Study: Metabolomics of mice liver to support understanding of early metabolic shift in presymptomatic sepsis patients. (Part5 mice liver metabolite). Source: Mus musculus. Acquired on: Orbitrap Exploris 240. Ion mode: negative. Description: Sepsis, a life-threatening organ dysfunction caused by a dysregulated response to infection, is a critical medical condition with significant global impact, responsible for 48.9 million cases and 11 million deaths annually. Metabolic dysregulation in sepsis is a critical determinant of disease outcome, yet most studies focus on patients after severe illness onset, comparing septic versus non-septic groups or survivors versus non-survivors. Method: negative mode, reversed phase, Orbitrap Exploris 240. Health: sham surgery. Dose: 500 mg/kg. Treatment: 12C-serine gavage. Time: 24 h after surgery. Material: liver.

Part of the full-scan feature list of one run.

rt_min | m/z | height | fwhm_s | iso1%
1.83 | 400.055 | 2.5e5 | 3 | -
1.83 | 446.061 | 2.4e5 | 3 | -
1.83 | 328.982 | 2.2e5 | 3 | -
1.83 | 251.973 | 2.1e5 | 3 | -
1.83 | 240.937 | 1.4e5 | 4 | -
1.83 | 582.866 | 1.2e5 | 4 | 28
1.83 | 143.935 | 1.2e5 | 17 | -
1.83 | 330.072 | 1.1e5 | 3 | -
1.83 | 373.927 | 1.0e5 | 3 | -
1.83 | 374.987 | 9.1e4 | 3 | -
1.83 | 188.941 | 9.1e4 | 6 | 15
1.83 | 307.000 | 8.6e4 | 3 | -
1.83 | 241.945 | 8.0e4 | 3 | -
1.83 | 318.953 | 8.0e4 | 3 | -
1.83 | 653.940 | 7.9e4 | 3 | -
1.83 | 252.962 | 7.8e4 | 3 | -
1.83 | 242.934 | 7.8e4 | 3 | -
1.83 | 349.868 | 7.7e4 | 10 | 15
1.83 | 258.999 | 7.5e4 | 3 | -
1.83 | 242.015 | 7.2e4 | 3 | -
1.83 | 213.918 | 6.7e4 | 4 | -
1.83 | 253.971 | 6.7e4 | 3 | -
1.83 | 273.972 | 6.6e4 | 3 | -
1.83 | 103.920 | 6.5e4 | 14 | -
1.83 | 232.041 | 6.1e4 | 3 | -
1.83 | 158.908 | 6.0e4 | 10 | -
1.83 | 243.941 | 5.6e4 | 3 | -
1.83 | 276.913 | 5.3e4 | 3 | -
1.83 | 319.961 | 5.1e4 | 3 | -
1.83 | 208.972 | 5.0e4 | 3 | -
1.83 | 345.045 | 4.9e4 | 3 | -
1.83 | 407.932 | 4.8e4 | 3 | -
1.83 | 303.005 | 4.7e4 | 3 | -
1.83 | 205.968 | 4.7e4 | 3 | -
1.84 | 348.859 | 1.8e5 | 36 | -
1.84 | 126.881 | 1.6e5 | 10 | -
1.84 | 101.941 | 1.2e5 | 19 | -
1.84 | 128.878 | 1.0e5 | 10 | -
1.84 | 248.887 | 4.5e4 | 8 | -
1.86 | 170.871 | 1.5e5 | 12 | -
1.86 | 136.910 | 1.3e5 | 13 | -
1.86 | 170.941 | 1.2e5 | 58 | -
1.86 | 553.140 | 7.3e4 | 3 | -
1.87 | 665.215 | 1.1e5 | 2 | 21
1.87 | 711.221 | 8.5e4 | 3 | 34
1.87 | 285.103 | 7.0e4 | 2 | -
1.87 | 274.859 | 6.9e4 | 36 | -
1.87 | 182.897 | 4.6e4 | 21 | -
1.88 | 248.904 | 7.6e4 | 6 | -
1.88 | 293.885 | 7.1e4 | 6 | -
1.88 | 213.873 | 5.9e4 | 6 | -
1.88 | 275.919 | 4.9e4 | 6 | -
1.88 | 165.844 | 4.8e4 | 6 | -
1.88 | 265.890 | 4.7e4 | 6 | -
1.89 | 336.859 | 1.4e5 | 22 | 11
1.89 | 239.903 | 1.2e5 | 21 | -
1.89 | 344.866 | 7.4e4 | 21 | -
1.89 | 494.790 | 5.8e4 | 26 | 25
1.89 | 303.913 | 5.0e4 | 6 | -
1.90 | 348.026 | 1.5e5 | 3 | -
1.90 | 172.868 | 9.3e4 | 12 | -
1.90 | 173.093 | 8.1e4 | 3 | -
1.90 | 257.914 | 6.5e4 | 21 | -
1.90 | 326.830 | 5.2e4 | 7 | -
1.90 | 303.029 | 4.9e4 | 3 | -
1.90 | 334.838 | 4.5e4 | 13 | -
1.91 | 272.173 | 2.9e5 | 3 | 11
1.91 | 180.900 | 1.3e5 | 20 | -
1.91 | 339.838 | 7.8e4 | 12 | -
1.91 | 185.845 | 7.4e4 | 12 | -
1.92 | 164.836 | 1.4e5 | 12 | -
1.92 | 197.808 | 1.3e5 | 8 | -
1.92 | 272.958 | 1.2e5 | 2 | -
1.92 | 258.979 | 1.1e5 | 2 | -
1.92 | 183.848 | 1.0e5 | 12 | -
1.92 | 187.861 | 9.8e4 | 12 | -
1.92 | 134.988 | 9.5e4 | 28 | -
1.92 | 304.984 | 9.1e4 | 2 | -
1.92 | 238.858 | 7.2e4 | 8 | -
1.92 | 199.805 | 5.9e4 | 7 | -
1.94 | 195.811 | 1.2e5 | 7 | -
1.94 | 128.035 | 9.7e4 | 3 | -
1.94 | 305.992 | 8.7e4 | 3 | -
1.96 | 335.999 | 1.5e5 | 3 | 10
1.96 | 170.833 | 1.3e5 | 11 | -
1.96 | 229.048 | 1.1e5 | 3 | -
1.96 | 411.109 | 1.0e5 | 3 | -
1.96 | 376.136 | 8.8e4 | 3 | -
1.96 | 168.836 | 8.0e4 | 10 | -
1.96 | 159.869 | 7.7e4 | 7 | -
1.96 | 189.858 | 6.5e4 | 13 | -
1.96 | 172.830 | 6.3e4 | 13 | -
1.96 | 377.948 | 5.8e4 | 4 | -
1.96 | 244.167 | 4.6e4 | 3 | -
1.96 | 171.077 | 4.6e4 | 5 | -
1.97 | 281.046 | 3.7e5 | 3 | 9
1.97 | 340.943 | 3.7e5 | 5 | 11
1.97 | 157.872 | 3.4e5 | 4 | -
1.97 | 315.941 | 2.6e5 | 4 | 8
1.97 | 136.863 | 2.3e5 | 13 | -
1.97 | 395.953 | 2.3e5 | 5 | 13
1.97 | 239.077 | 1.9e5 | 3 | 8
1.97 | 325.970 | 1.8e5 | 4 | 10
1.97 | 350.972 | 1.7e5 | 4 | 12
1.97 | 405.982 | 1.6e5 | 4 | 12
1.97 | 437.919 | 1.1e5 | 3 | -
1.97 | 118.993 | 1.1e5 | 12 | -
1.97 | 483.925 | 9.1e4 | 3 | 17
1.97 | 438.926 | 8.6e4 | 4 | -
1.97 | 331.199 | 7.8e4 | 3 | -
1.97 | 344.956 | 5.4e4 | 5 | -
1.97 | 294.005 | 5.3e4 | 3 | -
1.98 | 357.907 | 1.2e5 | 5 | -
1.98 | 256.955 | 9.6e4 | 19 | -
1.98 | 178.880 | 4.7e4 | 10 | -
2.00 | 255.822 | 1.2e5 | 6 | -
2.00 | 197.808 | 1.2e5 | 6 | -
2.00 | 195.811 | 9.7e4 | 6 | -
2.00 | 199.805 | 5.0e4 | 6 | -
2.00 | 283.856 | 5.0e4 | 5 | -
2.02 | 219.845 | 2.3e5 | 6 | -
2.03 | 221.842 | 1.5e5 | 6 | -
2.03 | 223.902 | 6.8e4 | 4 | -
2.03 | 123.878 | 6.3e4 | 4 | -
2.03 | 228.846 | 5.6e4 | 5 | -
2.03 | 265.851 | 5.2e4 | 6 | -
2.03 | 91.912 | 4.8e4 | 5 | -
2.04 | 197.902 | 3.6e5 | 4 | -
2.04 | 137.899 | 3.4e5 | 5 | -
2.04 | 229.874 | 1.9e5 | 6 | -
2.04 | 161.850 | 1.8e5 | 4 | -
2.04 | 163.847 | 1.8e5 | 4 | -
2.04 | 187.874 | 1.3e5 | 4 | -
2.04 | 209.834 | 1.3e5 | 4 | -
2.04 | 219.863 | 1.2e5 | 4 | -
2.04 | 199.899 | 1.2e5 | 4 | -
2.04 | 257.819 | 1.1e5 | 6 | -
2.04 | 123.902 | 1.0e5 | 5 | -
2.04 | 129.867 | 9.5e4 | 5 | -
2.04 | 189.870 | 9.0e4 | 4 | -
2.04 | 153.912 | 8.7e4 | 4 | -
2.04 | 238.875 | 7.8e4 | 5 | -
2.04 | 231.871 | 7.2e4 | 6 | -
2.04 | 213.873 | 6.6e4 | 4 | -
2.04 | 133.907 | 6.5e4 | 4 | -
2.04 | 143.884 | 5.9e4 | 4 | -
2.04 | 265.890 | 5.4e4 | 4 | -
2.04 | 165.844 | 5.4e4 | 4 | -
2.04 | 293.885 | 5.4e4 | 4 | -
2.04 | 656.715 | 4.8e4 | 4 | -
2.05 | 148.879 | 6.3e4 | 5 | -
2.06 | 187.072 | 3.1e5 | 4 | 8
2.06 | 249.055 | 6.8e4 | 4 | -
2.08 | 213.889 | 3.1e5 | 10 | -
2.08 | 215.886 | 2.1e5 | 10 | -
2.08 | 174.041 | 4.6e4 | 3 | -
2.09 | 173.962 | 1.7e5 | 5 | -
2.09 | 377.898 | 9.4e4 | 6 | 20
2.09 | 155.952 | 9.0e4 | 5 | -
2.09 | 410.887 | 6.8e4 | 5 | -
2.09 | 214.897 | 6.6e4 | 4 | -
2.09 | 267.944 | 6.3e4 | 6 | -
2.09 | 216.894 | 6.2e4 | 4 | -
2.10 | 313.004 | 3.6e5 | 3 | 11
2.10 | 227.937 | 3.4e5 | 4 | -
2.10 | 268.978 | 3.3e5 | 4 | 10
2.10 | 188.949 | 2.9e5 | 4 | -
2.10 | 229.952 | 2.7e5 | 4 | 12
2.10 | 187.978 | 2.4e5 | 5 | -
2.10 | 229.972 | 1.8e5 | 5 | -
2.10 | 144.959 | 1.7e5 | 4 | -
2.10 | 221.012 | 1.5e5 | 3 | -
2.10 | 203.014 | 1.5e5 | 4 | -
2.10 | 332.900 | 1.5e5 | 4 | 11
2.10 | 183.947 | 1.4e5 | 5 | -
2.10 | 185.962 | 1.3e5 | 4 | -
2.10 | 227.973 | 1.2e5 | 3 | -
2.10 | 376.926 | 1.1e5 | 4 | -
2.10 | 87.009 | 1.1e5 | 4 | -
2.10 | 464.943 | 1.0e5 | 4 | 35
2.10 | 242.979 | 9.6e4 | 4 | -
2.10 | 244.968 | 9.5e4 | 5 | 16
2.10 | 188.921 | 9.2e4 | 4 | -
2.10 | 201.038 | 8.8e4 | 3 | -
2.10 | 375.918 | 8.5e4 | 4 | -
2.10 | 71.014 | 8.5e4 | 4 | -
2.10 | 115.021 | 7.2e4 | 6 | -
2.10 | 240.984 | 6.7e4 | 3 | -
2.10 | 143.952 | 6.3e4 | 6 | -
2.10 | 225.957 | 5.6e4 | 4 | -
2.10 | 323.007 | 5.4e4 | 3 | -
2.10 | 191.020 | 5.2e4 | 4 | -
2.10 | 390.906 | 4.9e4 | 4 | -
2.10 | 199.978 | 4.7e4 | 5 | -
2.10 | 201.071 | 4.7e4 | 3 | -
2.10 | 218.982 | 4.6e4 | 4 | -
2.11 | 346.880 | 2.0e5 | 6 | 14
2.11 | 367.869 | 5.3e4 | 6 | -
2.11 | 374.042 | 5.1e4 | 3 | -
2.11 | 322.871 | 4.6e4 | 5 | -
